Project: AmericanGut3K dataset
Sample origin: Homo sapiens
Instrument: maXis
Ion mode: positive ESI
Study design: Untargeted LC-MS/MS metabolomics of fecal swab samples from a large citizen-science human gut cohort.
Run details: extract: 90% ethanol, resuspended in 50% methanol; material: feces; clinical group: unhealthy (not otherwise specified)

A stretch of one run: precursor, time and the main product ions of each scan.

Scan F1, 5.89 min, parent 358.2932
(85.0275) 495, (85.0612) 30, (95.0812) 23, (107.0862) 33, (121.1054) 23, (144.1042) 29, (148.9915) 20, (160.0986) 30, (163.1513) 22, (178.1635) 20, (196.1845) 32, (197.1937) 27, (216.2122) 22, (233.2118) 21, (299.2233) 52, (300.2246) 54, (325.1991) 31, (333.3083) 24, (342.1978) 23, (356.1297) 30, (356.2772) 24, (358.2981) 999

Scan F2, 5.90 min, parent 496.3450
(184.0735) 999, (185.0780) 67, (496.3391) 445

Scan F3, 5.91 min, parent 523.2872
(119.0836) 189, (121.1000) 292, (135.1151) 470, (147.1208) 178, (201.1714) 221, (203.1763) 432, (204.1776) 259, (263.1946) 502, (339.2876) 254, (345.1999) 821, (351.1478) 178, (387.1449) 184, (405.2230) 659, (443.2668) 400, (444.2680) 259, (457.1171) 243, (463.2719) 783, (464.2650) 189, (465.2454) 999, (475.1885) 248, (521.2648) 351, (523.2925) 950

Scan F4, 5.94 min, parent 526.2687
(81.0680) 65, (109.1007) 73, (119.0835) 65, (133.0814) 65, (139.0764) 57, (147.1193) 173, (203.1764) 358, (285.1800) 55, (345.2022) 331, (370.1898) 62, (401.1651) 78, (405.2254) 720, (406.2296) 77, (463.2723) 59, (463.4578) 59, (465.2423) 999, (466.2554) 201, (505.1971) 67, (511.3723) 77, (523.2889) 294, (524.2562) 60, (526.2719) 715

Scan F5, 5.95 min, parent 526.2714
(95.0839) 127, (109.1008) 101, (121.0996) 97, (133.0975) 180, (135.1185) 95, (161.1367) 97, (203.1797) 342, (229.1992) 101, (263.2008) 95, (285.1822) 162, (345.2020) 238, (346.2104) 83, (405.2248) 660, (406.2299) 192, (407.2390) 71, (464.1144) 72, (465.2454) 812, (466.2491) 159, (517.8243) 106, (523.2816) 111, (524.2944) 247, (526.2665) 999

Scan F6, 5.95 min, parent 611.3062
(85.0999) 113, (122.0621) 97, (173.1261) 108, (229.2012) 149, (273.1619) 97, (311.1899) 105, (371.2143) 160, (432.2486) 127, (483.1257) 174, (489.2845) 301, (491.2511) 190, (498.1499) 99, (549.3029) 207, (551.2770) 392, (553.2922) 163, (557.1683) 102, (558.1780) 99, (608.3826) 212, (608.6904) 121, (609.3232) 684, (609.5093) 102, (611.3064) 999

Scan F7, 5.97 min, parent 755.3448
(121.1004) 39, (133.0851) 32, (143.0758) 31, (145.1001) 52, (157.0778) 34, (183.1129) 68, (253.1950) 67, (311.2371) 37, (313.2148) 61, (553.3013) 31, (576.2834) 50, (634.3231) 34, (635.3112) 94, (693.3619) 43, (695.3268) 258, (696.3342) 41, (752.4005) 86, (753.3668) 192, (753.4957) 999, (755.3463) 653

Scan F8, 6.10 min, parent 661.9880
(89.0605) 192, (116.0698) 139, (133.0800) 126, (134.0914) 110, (159.0427) 151, (177.1151) 274, (201.0909) 183, (249.0534) 107, (265.1436) 104, (276.1640) 126, (285.2258) 107, (299.2240) 145, (306.2051) 142, (352.2016) 161, (372.8216) 999, (394.6933) 110, (450.2738) 120, (465.2961) 104, (546.9265) 466, (547.8417) 126, (547.9222) 343, (639.7241) 120

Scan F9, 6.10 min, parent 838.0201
(116.0706) 87, (159.0424) 63, (181.1022) 76, (201.0894) 146, (217.9211) 99, (279.2109) 101, (280.2142) 75, (339.2252) 166, (372.8220) 904, (399.2554) 91, (546.9243) 999, (547.9293) 224, (601.2993) 65, (661.9827) 179, (719.4938) 74, (721.3311) 76, (737.5082) 78, (759.3845) 97, (780.3997) 62, (781.3656) 279, (782.3603) 166, (836.4250) 182

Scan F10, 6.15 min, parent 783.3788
(183.1165) 84, (210.1162) 89, (257.1167) 80, (341.2475) 89, (355.2201) 96, (481.2957) 137, (482.2917) 93, (483.2698) 134, (487.1908) 80, (541.3086) 109, (604.6152) 84, (663.3416) 237, (664.3449) 100, (721.3751) 173, (723.3640) 207, (724.3508) 114, (724.4153) 114, (760.4052) 96, (779.3911) 123, (781.2467) 123, (781.4020) 739, (783.3757) 999

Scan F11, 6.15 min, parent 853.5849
(109.1040) 32, (117.0902) 42, (131.0821) 32, (133.0971) 33, (175.1382) 33, (208.1244) 33, (221.1349) 33, (314.1332) 37, (382.1052) 31, (513.2700) 40, (609.3727) 42, (615.3488) 37, (790.7875) 35, (793.3604) 41, (794.3900) 39, (838.7009) 41, (849.6305) 78, (850.6250) 54, (851.4225) 39, (851.5265) 38, (851.6413) 34, (853.5876) 999

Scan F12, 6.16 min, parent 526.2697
(119.0820) 179, (121.1023) 112, (133.0974) 83, (135.1188) 89, (147.1177) 166, (161.1313) 210, (184.0741) 96, (203.1794) 540, (204.1825) 198, (221.1884) 78, (322.2327) 72, (341.3047) 486, (342.3037) 153, (403.2343) 75, (404.2423) 75, (405.2270) 301, (463.2599) 72, (465.2436) 304, (466.2622) 121, (523.2856) 241, (524.2898) 102, (526.2700) 999

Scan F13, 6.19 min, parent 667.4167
(89.0596) 469, (124.0789) 361, (133.0851) 404, (166.0894) 382, (168.1067) 194, (188.1006) 163, (210.1148) 179, (221.1386) 173, (247.2021) 154, (331.8578) 182, (366.1416) 142, (417.2186) 170, (451.2298) 278, (487.3033) 139, (493.2591) 207, (551.3112) 237, (609.3325) 151, (658.1107) 166, (661.7435) 182, (665.4227) 539, (665.7582) 216, (667.4084) 999

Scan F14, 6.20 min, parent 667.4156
(89.0585) 681, (121.0635) 176, (124.0779) 180, (133.0850) 673, (144.0780) 289, (165.0919) 251, (166.0875) 184, (175.0943) 199, (177.1086) 397, (199.1186) 134, (245.1366) 144, (247.2074) 361, (254.1412) 245, (287.1507) 130, (291.2274) 284, (495.2576) 130, (659.7429) 136, (660.4333) 222, (661.4105) 226, (665.4252) 416, (665.7636) 414, (667.4103) 999

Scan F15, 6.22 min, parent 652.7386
(85.1004) 320, (87.0420) 162, (89.0583) 690, (121.0660) 197, (133.0849) 999, (134.0898) 119, (165.0917) 152, (166.0892) 204, (177.1115) 377, (188.1076) 225, (210.1153) 151, (221.1364) 240, (247.2072) 156, (291.2339) 219, (330.7418) 155, (407.2049) 161, (451.2250) 195, (645.0764) 171, (647.0614) 131, (650.7560) 267, (651.0792) 121, (652.7339) 630

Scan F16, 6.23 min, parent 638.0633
(85.0999) 181, (89.0589) 626, (121.0639) 186, (127.1486) 145, (133.0849) 750, (155.0978) 141, (165.0914) 154, (166.0909) 227, (177.1118) 410, (188.1056) 169, (221.1396) 236, (232.1298) 180, (247.2058) 195, (291.2305) 151, (451.2296) 234, (630.3953) 166, (630.7314) 185, (632.3820) 216, (632.7197) 161, (636.0718) 456, (636.4053) 393, (638.0625) 999

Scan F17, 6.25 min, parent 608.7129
(85.1003) 406, (89.0589) 854, (121.0630) 200, (127.1464) 200, (133.0848) 999, (144.0755) 213, (177.1114) 672, (188.1031) 246, (199.1233) 173, (210.1153) 264, (221.1407) 420, (232.1310) 268, (247.2049) 305, (291.2311) 263, (407.2057) 168, (601.3845) 173, (602.6999) 284, (603.0349) 234, (603.3646) 174, (606.7210) 400, (607.0559) 242, (608.7098) 934

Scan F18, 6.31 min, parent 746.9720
(85.1018) 49, (87.0438) 54, (89.0585) 252, (124.0825) 57, (131.0692) 47, (133.0862) 286, (155.0994) 45, (166.0902) 63, (175.0941) 46, (177.1123) 135, (199.1252) 75, (221.1373) 48, (243.1506) 52, (247.2049) 91, (248.2096) 46, (265.1639) 45, (291.2344) 134, (735.9810) 58, (738.4637) 57, (744.4938) 302, (744.9963) 254, (746.9714) 999

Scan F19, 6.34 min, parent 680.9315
(85.1003) 67, (87.0421) 69, (89.0586) 209, (121.0655) 66, (131.0715) 67, (133.0849) 346, (144.0761) 79, (165.0904) 61, (177.1122) 188, (221.1397) 75, (243.1497) 76, (247.2034) 134, (265.1672) 79, (291.2291) 150, (451.2311) 61, (669.9438) 81, (670.4425) 99, (672.4188) 177, (672.9225) 119, (678.4543) 251, (678.9572) 201, (680.9339) 999

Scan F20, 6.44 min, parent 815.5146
(89.0589) 16, (119.0833) 17, (121.0613) 14, (133.0861) 53, (177.1074) 28, (184.0720) 77, (185.0768) 13, (249.2150) 21, (292.2328) 17, (375.1989) 22, (451.2790) 13, (511.2957) 13, (551.2996) 15, (729.3986) 15, (752.3999) 18, (811.4008) 18, (811.5621) 53, (812.4073) 48, (812.5596) 38, (813.4288) 21, (813.4864) 22, (815.5144) 999

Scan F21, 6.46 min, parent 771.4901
(89.0586) 26, (124.0784) 24, (133.0853) 18, (166.0916) 12, (169.1025) 13, (177.1127) 20, (188.1088) 13, (243.1268) 15, (249.2111) 18, (274.1375) 14, (291.2310) 17, (367.1472) 12, (419.2280) 19, (685.3719) 36, (686.3779) 12, (767.5423) 29, (767.9917) 20, (768.4209) 16, (768.5287) 24, (768.9902) 19, (769.4713) 21, (771.4865) 999

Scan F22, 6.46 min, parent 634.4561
(87.0408) 84, (89.0584) 359, (121.0617) 74, (133.0856) 213, (161.1309) 66, (165.0926) 79, (177.1135) 79, (187.1481) 64, (247.2067) 223, (283.1655) 57, (291.2307) 63, (292.2340) 95, (457.2913) 77, (495.2569) 57, (553.2907) 96, (557.3299) 71, (575.3185) 70, (577.3343) 92, (579.3080) 58, (617.4260) 69, (618.4258) 125, (634.4501) 999

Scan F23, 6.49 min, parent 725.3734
(85.0985) 58, (87.0452) 94, (89.0579) 104, (133.0844) 166, (170.0876) 53, (177.1114) 87, (273.2217) 56, (291.2314) 92, (343.2665) 51, (425.2577) 103, (485.2938) 153, (543.3401) 54, (545.3120) 90, (603.3554) 56, (605.3285) 205, (606.3265) 59, (665.3492) 286, (666.3563) 177, (722.5048) 303, (723.3961) 250, (723.5071) 91, (725.3752) 999

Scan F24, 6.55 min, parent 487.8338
(89.0590) 999, (99.1152) 143, (133.0870) 731, (155.0990) 192, (166.0916) 242, (177.1115) 242, (188.1048) 151, (199.1257) 315, (210.1180) 184, (232.1262) 230, (239.1441) 168, (243.1483) 127, (254.1439) 131, (291.2296) 143, (294.2093) 232, (392.7517) 149, (395.2321) 297, (477.8610) 153, (479.3247) 248, (479.8191) 240, (485.3505) 178, (487.8284) 161

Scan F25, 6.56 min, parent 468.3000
(85.1002) 38, (87.0424) 46, (89.0579) 201, (133.0865) 153, (144.0825) 31, (166.0929) 32, (177.1103) 122, (188.1072) 25, (232.1281) 35, (247.2095) 38, (254.1429) 75, (294.2099) 33, (347.2253) 26, (373.2144) 102, (373.7104) 39, (457.3081) 148, (457.8090) 28, (465.2834) 27, (465.3135) 51, (465.8268) 26, (466.2977) 45, (468.2993) 999

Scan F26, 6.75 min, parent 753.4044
(89.0571) 35, (121.1017) 35, (133.0834) 49, (161.1300) 58, (190.1173) 34, (436.2316) 42, (511.2876) 42, (511.3468) 55, (513.3081) 38, (573.3464) 81, (574.3373) 34, (632.3763) 38, (633.3674) 124, (691.3950) 54, (693.3832) 211, (694.3842) 63, (697.4451) 44, (723.7686) 36, (750.4434) 75, (751.4275) 222, (751.5201) 221, (753.4087) 999

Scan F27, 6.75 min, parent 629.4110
(89.0617) 246, (123.1163) 109, (133.0823) 300, (155.0998) 280, (159.1115) 140, (221.1392) 163, (254.1463) 186, (257.2325) 117, (276.1525) 112, (279.2045) 146, (279.8221) 132, (353.2351) 120, (389.2733) 123, (391.2506) 106, (535.9089) 126, (572.3046) 112, (618.4104) 149, (626.9304) 240, (627.3530) 180, (627.4237) 355, (627.8350) 120, (629.4026) 999

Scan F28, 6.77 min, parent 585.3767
(89.0582) 453, (131.0713) 122, (133.0849) 288, (155.0946) 104, (177.1093) 235, (199.1235) 179, (210.1179) 112, (221.1366) 225, (254.1455) 102, (375.1936) 110, (462.2913) 177, (522.3182) 134, (574.3776) 148, (574.8881) 248, (582.3395) 420, (582.8491) 181, (582.8934) 164, (583.0977) 148, (583.2528) 158, (583.3326) 335, (583.4004) 229, (585.3732) 999

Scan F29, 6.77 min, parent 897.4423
(177.1134) 49, (181.0922) 44, (233.0003) 44, (326.6881) 43, (537.3325) 92, (597.3388) 44, (598.3484) 43, (599.4446) 43, (657.3642) 44, (717.3723) 60, (718.4006) 96, (776.4433) 42, (777.3885) 97, (778.4166) 77, (837.4270) 187, (838.4399) 146, (893.5229) 47, (894.4529) 42, (894.5356) 108, (895.4753) 322, (895.5816) 60, (897.4482) 999

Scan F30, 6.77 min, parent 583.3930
(89.0580) 129, (107.0703) 39, (117.0756) 33, (133.0851) 222, (147.1095) 37, (155.0977) 41, (163.1442) 67, (166.0900) 66, (177.1114) 87, (183.2061) 38, (377.2331) 34, (401.2624) 78, (461.2914) 100, (462.2948) 53, (521.3071) 203, (522.3163) 62, (574.8871) 71, (580.3401) 39, (580.3835) 43, (581.2606) 42, (581.3306) 999, (583.3878) 123

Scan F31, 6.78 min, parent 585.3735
(80.0550) 94, (87.0417) 93, (89.0585) 242, (107.0848) 69, (133.0804) 99, (166.0893) 97, (210.1172) 97, (221.1434) 161, (223.1232) 69, (243.1543) 68, (342.2551) 91, (402.2719) 77, (462.2916) 96, (511.3170) 66, (523.3112) 94, (574.3896) 200, (575.3850) 180, (582.3356) 373, (582.8956) 326, (583.3102) 116, (583.4041) 267, (585.3776) 999

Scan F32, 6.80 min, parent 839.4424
(117.0677) 54, (119.0851) 49, (133.0878) 68, (184.0820) 54, (185.1339) 43, (187.1474) 42, (479.3111) 60, (599.3550) 151, (659.3699) 136, (660.3806) 53, (719.3957) 168, (726.1262) 51, (731.4171) 46, (773.8653) 46, (777.4420) 62, (779.4094) 219, (780.4238) 116, (781.4285) 63, (819.1462) 44, (835.8381) 49, (837.4646) 184, (839.4452) 999

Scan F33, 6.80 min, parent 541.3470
(85.0998) 28, (89.0588) 233, (113.1296) 36, (133.0845) 206, (144.0705) 32, (166.0894) 26, (177.1111) 197, (210.1190) 80, (221.1343) 61, (232.1311) 36, (254.1486) 41, (276.1524) 39, (277.1595) 26, (279.2093) 30, (289.1641) 29, (298.1620) 50, (309.1884) 38, (530.3583) 113, (530.8558) 127, (538.8724) 70, (539.3735) 173, (541.3482) 999

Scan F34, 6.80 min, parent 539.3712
(89.0584) 904, (124.0796) 260, (133.0870) 966, (134.0897) 165, (146.0954) 160, (177.1130) 999, (188.1024) 216, (221.1366) 384, (232.1313) 284, (254.1462) 174, (265.1616) 174, (282.2773) 154, (323.2358) 195, (333.1818) 201, (421.2318) 157, (439.7577) 257, (440.2499) 165, (527.8793) 163, (528.3686) 160, (530.3592) 429, (530.8580) 405, (539.3656) 573

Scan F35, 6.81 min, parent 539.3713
(80.0524) 290, (89.0576) 999, (133.0843) 975, (144.0751) 323, (146.0940) 599, (155.0984) 275, (166.0898) 565, (177.1112) 661, (199.1257) 512, (210.1194) 478, (221.1317) 280, (254.1629) 256, (315.2998) 251, (320.6848) 275, (323.2288) 367, (333.1874) 294, (439.2464) 372, (530.3542) 979, (530.8564) 690, (531.3555) 343, (536.3817) 309, (539.3705) 613

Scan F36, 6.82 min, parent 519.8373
(89.0592) 267, (117.0900) 38, (133.0849) 188, (166.0855) 72, (168.1046) 41, (177.1111) 110, (183.2128) 59, (188.1054) 89, (199.1209) 38, (210.1172) 41, (232.1266) 93, (243.1497) 44, (254.1420) 37, (276.1483) 66, (333.1929) 39, (508.3367) 61, (508.8507) 67, (509.3400) 49, (516.8165) 37, (516.8547) 49, (517.3656) 89, (519.8358) 999

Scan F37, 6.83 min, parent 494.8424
(85.1004) 238, (89.0586) 831, (133.0862) 999, (166.0904) 272, (177.1112) 387, (188.1058) 522, (199.1285) 181, (210.1161) 193, (221.1395) 327, (243.1520) 220, (265.1609) 167, (271.2634) 194, (301.2181) 169, (375.2502) 355, (395.2242) 698, (395.7294) 253, (435.2715) 406, (436.2757) 188, (486.3297) 379, (486.8320) 411, (493.3138) 284, (494.8440) 363

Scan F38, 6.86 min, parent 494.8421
(80.0535) 225, (89.0589) 913, (133.0848) 999, (144.0755) 345, (166.0893) 363, (188.1055) 629, (205.1956) 193, (210.1146) 225, (232.1299) 502, (254.1435) 294, (265.1639) 313, (375.2560) 196, (376.2540) 243, (395.2268) 734, (435.2699) 821, (436.2766) 211, (475.8275) 229, (483.8521) 258, (486.3314) 658, (486.8274) 273, (493.3183) 712, (494.8379) 356

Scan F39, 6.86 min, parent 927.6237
(89.0587) 31, (133.0836) 23, (183.1146) 14, (221.1335) 14, (565.3544) 26, (625.3744) 14, (683.3864) 14, (685.3834) 33, (743.4409) 22, (745.4183) 21, (746.4294) 15, (805.4339) 26, (865.4687) 74, (866.4630) 37, (867.4702) 14, (923.0765) 18, (923.4871) 36, (923.6714) 62, (924.5096) 43, (924.6790) 32, (925.4804) 251, (927.6226) 999

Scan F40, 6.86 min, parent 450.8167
(85.1001) 187, (89.0593) 988, (102.0686) 270, (113.1332) 192, (122.0622) 166, (124.0807) 166, (125.1316) 163, (133.0846) 999, (144.0747) 251, (155.0997) 184, (166.0904) 318, (177.1136) 539, (188.1022) 454, (199.1360) 222, (221.1396) 369, (232.1342) 171, (279.2056) 195, (351.2043) 617, (351.7035) 235, (438.2422) 131, (442.3007) 382, (442.8120) 318

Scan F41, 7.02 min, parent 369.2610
(97.1001) 62, (109.1013) 59, (130.0701) 36, (135.0836) 48, (141.9567) 39, (142.1143) 36, (147.1207) 32, (154.1543) 39, (160.0910) 45, (191.1800) 37, (203.0840) 45, (210.0371) 34, (211.0705) 30, (220.1773) 37, (233.0266) 66, (237.0996) 46, (253.1271) 64, (330.0179) 43, (367.2313) 55, (367.2942) 30, (367.3280) 45, (369.2609) 999

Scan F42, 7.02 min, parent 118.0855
(91.0535) 48, (118.0858) 999

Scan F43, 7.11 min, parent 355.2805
(75.0240) 47, (77.0038) 16, (95.0138) 47, (117.0757) 17, (121.0685) 20, (125.1287) 26, (129.0713) 22, (129.1085) 18, (131.0878) 31, (143.0982) 18, (145.1058) 38, (159.1225) 44, (235.2336) 20, (265.8283) 19, (310.8926) 19, (313.2895) 39, (315.2921) 21, (331.3005) 236, (332.2994) 51, (333.3110) 31, (349.3114) 24, (355.2810) 999

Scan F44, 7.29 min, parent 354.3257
(85.0496) 68, (89.0408) 68, (95.0102) 61, (95.0835) 56, (96.0894) 63, (101.0441) 71, (109.0951) 71, (113.0767) 122, (117.0723) 61, (121.0718) 56, (129.0739) 84, (147.0774) 58, (151.0827) 71, (237.2196) 63, (295.2867) 71, (313.2912) 312, (314.2941) 112, (315.2864) 61, (331.3008) 999, (332.3100) 226, (349.3078) 79, (354.3219) 522

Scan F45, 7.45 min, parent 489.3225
(87.0412) 42, (89.0575) 107, (133.0834) 51, (134.0868) 33, (135.0928) 32, (144.0771) 57, (166.0891) 92, (188.1008) 60, (210.1162) 45, (219.1174) 33, (232.1321) 43, (271.2170) 35, (318.9213) 31, (333.1939) 39, (373.7174) 60, (377.2126) 33, (419.2281) 46, (443.2897) 36, (478.3328) 113, (478.8397) 36, (481.2578) 31, (489.3217) 999

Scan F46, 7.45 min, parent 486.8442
(89.0584) 999, (124.0793) 187, (133.0846) 579, (166.0892) 333, (171.0823) 155, (177.1102) 333, (188.0699) 201, (188.1074) 410, (207.1294) 164, (210.1097) 169, (211.2465) 173, (232.1296) 228, (243.1630) 173, (254.1360) 150, (309.1935) 182, (343.3134) 164, (373.1736) 164, (373.2148) 360, (373.7203) 365, (475.8623) 306, (478.2080) 155, (481.2601) 242

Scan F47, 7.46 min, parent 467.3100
(83.0834) 16, (89.0583) 115, (109.0962) 15, (117.0914) 29, (133.0854) 108, (141.1622) 12, (144.0790) 31, (159.0907) 16, (175.1306) 14, (177.1161) 44, (188.0691) 29, (188.1014) 41, (199.1221) 20, (232.1213) 20, (254.1415) 13, (315.7464) 13, (351.1998) 28, (351.6964) 22, (422.2383) 16, (456.3158) 65, (456.8209) 30, (467.3098) 999

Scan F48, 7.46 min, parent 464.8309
(89.0594) 999, (90.0601) 173, (115.0902) 167, (133.0845) 837, (144.0713) 195, (177.1143) 312, (177.9033) 312, (178.1139) 167, (188.1067) 268, (210.1164) 201, (221.1317) 218, (254.1377) 352, (340.2070) 190, (351.1677) 162, (351.2061) 419, (351.7062) 162, (377.2079) 301, (393.2089) 179, (421.2542) 162, (427.3540) 173, (456.3228) 614, (456.8234) 206

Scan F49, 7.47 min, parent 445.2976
(83.0868) 31, (85.0987) 37, (87.0454) 20, (89.0574) 187, (124.0800) 51, (133.0865) 162, (141.1630) 22, (155.0976) 120, (177.1119) 21, (210.1202) 22, (213.1424) 22, (221.1396) 25, (232.1311) 37, (244.1480) 21, (301.2073) 21, (329.1879) 94, (333.1853) 24, (385.1949) 24, (418.2413) 22, (434.2989) 27, (443.3363) 22, (445.2970) 999

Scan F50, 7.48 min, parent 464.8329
(89.0579) 756, (99.0750) 435, (117.0912) 384, (133.0823) 577, (137.0603) 423, (177.1180) 577, (187.1197) 359, (188.1012) 397, (223.0702) 487, (233.1639) 359, (239.1447) 487, (243.1635) 717, (254.1350) 410, (265.1664) 423, (315.2326) 461, (348.7200) 500, (349.2260) 346, (351.2011) 999, (351.6991) 512, (421.2338) 423, (427.3361) 410, (445.8316) 512

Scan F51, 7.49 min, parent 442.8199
(81.0716) 446, (85.0994) 999, (89.0555) 830, (95.0826) 753, (102.0595) 431, (115.0854) 400, (151.0962) 431, (166.0893) 431, (177.1090) 476, (177.1301) 431, (184.8984) 354, (188.1019) 461, (205.1940) 476, (261.2633) 600, (293.1855) 476, (297.1222) 507, (329.1875) 692, (339.0821) 369, (367.2812) 369, (423.3343) 431, (428.1304) 892, (440.4553) 431

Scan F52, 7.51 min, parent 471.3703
(79.0532) 71, (95.0843) 55, (97.0984) 97, (153.1290) 41, (155.0937) 57, (159.0904) 69, (190.9496) 45, (194.9424) 43, (233.1333) 39, (254.0587) 65, (261.7705) 75, (272.1555) 43, (309.2780) 138, (322.3195) 53, (353.2229) 55, (357.2625) 45, (378.2073) 47, (391.2572) 43, (398.3867) 55, (445.3209) 51, (468.3367) 79, (471.3640) 999

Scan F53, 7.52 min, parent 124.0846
(83.0606) 76, (124.0852) 999

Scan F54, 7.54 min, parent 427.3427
(102.0461) 45, (113.1310) 45, (161.0921) 72, (161.1349) 88, (169.1350) 49, (227.0222) 52, (249.2560) 43, (283.2671) 45, (367.2756) 40, (369.1688) 79, (392.3159) 61, (425.2424) 74, (425.2861) 512, (425.3800) 54, (427.3383) 999

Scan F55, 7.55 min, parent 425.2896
(80.9460) 71, (83.0828) 57, (102.0654) 74, (109.0988) 71, (124.0815) 60, (187.0526) 77, (224.1201) 54, (237.1457) 68, (239.7576) 114, (253.1976) 54, (291.1948) 57, (322.3205) 60, (382.3413) 63, (406.3171) 57, (423.2911) 54, (423.4333) 51, (425.2839) 999

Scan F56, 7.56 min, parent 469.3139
(81.0659) 31, (121.1052) 14, (133.0841) 18, (145.0968) 18, (184.0797) 21, (217.9512) 20, (228.7659) 21, (351.1606) 15, (353.2222) 16, (365.3295) 26, (378.2995) 20, (396.2549) 26, (422.3626) 17, (424.7336) 18, (427.2469) 15, (450.8237) 15, (466.5320) 16, (467.2591) 18, (467.3120) 19, (467.3504) 18, (467.5294) 27, (469.3119) 999

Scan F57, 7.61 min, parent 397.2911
(86.0554) 39, (86.1049) 46, (133.1004) 30, (142.1211) 34, (164.0555) 30, (184.0648) 28, (195.0508) 41, (257.1963) 24, (296.3033) 44, (299.1537) 27, (301.7976) 74, (336.3193) 44, (379.2968) 27, (397.2955) 999

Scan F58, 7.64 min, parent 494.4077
(85.0998) 50, (89.0589) 338, (90.0603) 44, (97.1018) 36, (99.1161) 110, (117.0890) 34, (133.0841) 286, (177.1123) 136, (211.2392) 35, (239.1491) 51, (283.1726) 166, (283.2634) 999, (284.2682) 189, (285.2659) 30, (299.2953) 48, (300.2892) 31, (405.3590) 33, (477.3783) 175, (478.3737) 49, (494.4074) 157

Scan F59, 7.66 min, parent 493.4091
(85.1001) 141, (86.1037) 34, (89.0589) 526, (99.1172) 68, (127.1465) 115, (133.0845) 659, (134.0879) 93, (141.1573) 31, (177.1117) 179, (211.2410) 43, (221.1374) 67, (239.1484) 79, (283.1751) 451, (283.2616) 999, (284.1792) 71, (284.2642) 182, (299.2971) 126, (300.2977) 31, (343.3222) 79, (405.3617) 40, (449.3848) 51, (477.3833) 80

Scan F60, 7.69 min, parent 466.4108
(89.0606) 241, (90.0607) 77, (97.0995) 43, (127.1477) 49, (133.0874) 148, (177.1123) 129, (195.1218) 45, (239.1492) 196, (240.1486) 43, (299.2890) 61, (343.3200) 56, (379.8530) 35, (405.2957) 30, (449.3823) 999, (450.3863) 255, (451.3902) 51, (466.4167) 66

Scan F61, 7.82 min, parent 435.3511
(98.9839) 999, (100.9880) 58, (134.0905) 84, (165.9843) 56, (179.0041) 147, (193.0385) 44, (194.9816) 58, (197.0113) 37, (213.0079) 68, (213.9940) 47, (267.1689) 107, (283.2744) 56, (419.3499) 47, (433.2980) 102

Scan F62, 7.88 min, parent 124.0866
(83.0589) 69, (124.0855) 999

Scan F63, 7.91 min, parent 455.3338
(98.9699) 87, (98.9817) 173, (106.0661) 53, (154.0062) 59, (181.0907) 50, (201.0292) 64, (220.9593) 67, (250.2089) 81, (310.1385) 61, (375.3213) 61, (406.4014) 50, (426.7614) 70, (435.3747) 47, (452.4361) 56, (453.1962) 45, (453.2361) 70, (455.3373) 999
